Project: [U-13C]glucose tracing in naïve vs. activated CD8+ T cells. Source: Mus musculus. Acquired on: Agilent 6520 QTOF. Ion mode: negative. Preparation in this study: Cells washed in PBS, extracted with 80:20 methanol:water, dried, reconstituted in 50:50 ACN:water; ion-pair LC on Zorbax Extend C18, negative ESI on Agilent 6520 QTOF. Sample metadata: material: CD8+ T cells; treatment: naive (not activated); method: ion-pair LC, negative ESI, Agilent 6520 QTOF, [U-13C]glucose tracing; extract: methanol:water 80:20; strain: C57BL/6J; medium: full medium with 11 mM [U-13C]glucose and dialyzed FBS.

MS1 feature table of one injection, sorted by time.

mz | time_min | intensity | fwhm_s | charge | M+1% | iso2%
226.976 | 9.31 | 1.5e3 | 4 | - | - | -
553.976 | 9.33 | 1.1e3 | 26 | - | - | -
226.978 | 9.34 | 1.3e3 | 2 | - | - | -
164.937 | 9.40 | 1.9e3 | 3 | - | - | -
552.974 | 9.42 | 1.8e3 | 105 | - | - | -
626.263 | 9.44 | 1.6e3 | 4 | 1 | 35 | -
164.943 | 9.44 | 2.0e3 | 3 | - | - | -
240.909 | 9.47 | 2.0e3 | 19 | - | - | -
230.956 | 9.48 | 1.2e3 | 3 | - | - | -
180.903 | 9.52 | 1.1e3 | 6 | - | - | -
196.891 | 9.55 | 1.1e3 | 4 | - | - | -
320.887 | 9.56 | 1.3e3 | 12 | - | - | -
226.976 | 9.57 | 1.6e3 | 14 | - | - | -
238.862 | 9.57 | 1.3e3 | 4 | - | - | -
238.858 | 9.63 | 1.4e3 | 7 | - | - | -
226.922 | 9.65 | 1.3e3 | 27 | - | - | -
196.892 | 9.65 | 1.2e3 | 14 | - | - | -
180.904 | 9.68 | 1.1e3 | 13 | - | - | -
114.990 | 9.70 | 1.7e3 | 55 | - | - | -
320.884 | 9.73 | 1.2e3 | 2 | - | - | -
240.909 | 9.74 | 2.0e3 | 35 | - | - | -
242.944 | 9.74 | 1.6e3 | 5 | - | - | -
238.857 | 9.74 | 1.3e3 | 4 | - | - | -
242.941 | 9.76 | 1.6e3 | 4 | - | - | -
226.974 | 9.77 | 1.2e3 | 2 | - | - | -
320.887 | 9.78 | 1.2e3 | 37 | - | - | -
164.940 | 9.83 | 1.7e3 | 14 | - | - | -
226.977 | 9.85 | 1.8e3 | 45 | - | - | -
238.859 | 9.85 | 1.4e3 | 1 | - | - | -
152.978 | 9.87 | 1.2e3 | 21 | - | - | -
178.979 | 9.89 | 1.5e3 | 9 | - | - | -
238.862 | 9.90 | 1.3e3 | 5 | - | - | -
238.858 | 9.91 | 1.3e3 | 5 | - | - | -
304.914 | 9.91 | 1.4e3 | 33 | - | - | -
196.892 | 9.91 | 1.1e3 | 10 | - | - | -
206.973 | 9.95 | 1.3e3 | 15 | - | - | -
178.981 | 9.96 | 1.4e3 | 5 | - | - | -
132.996 | 9.97 | 1.1e3 | 38 | - | - | -
164.943 | 10.00 | 1.6e3 | 2 | - | - | -
180.903 | 10.00 | 1.2e3 | 14 | - | - | -
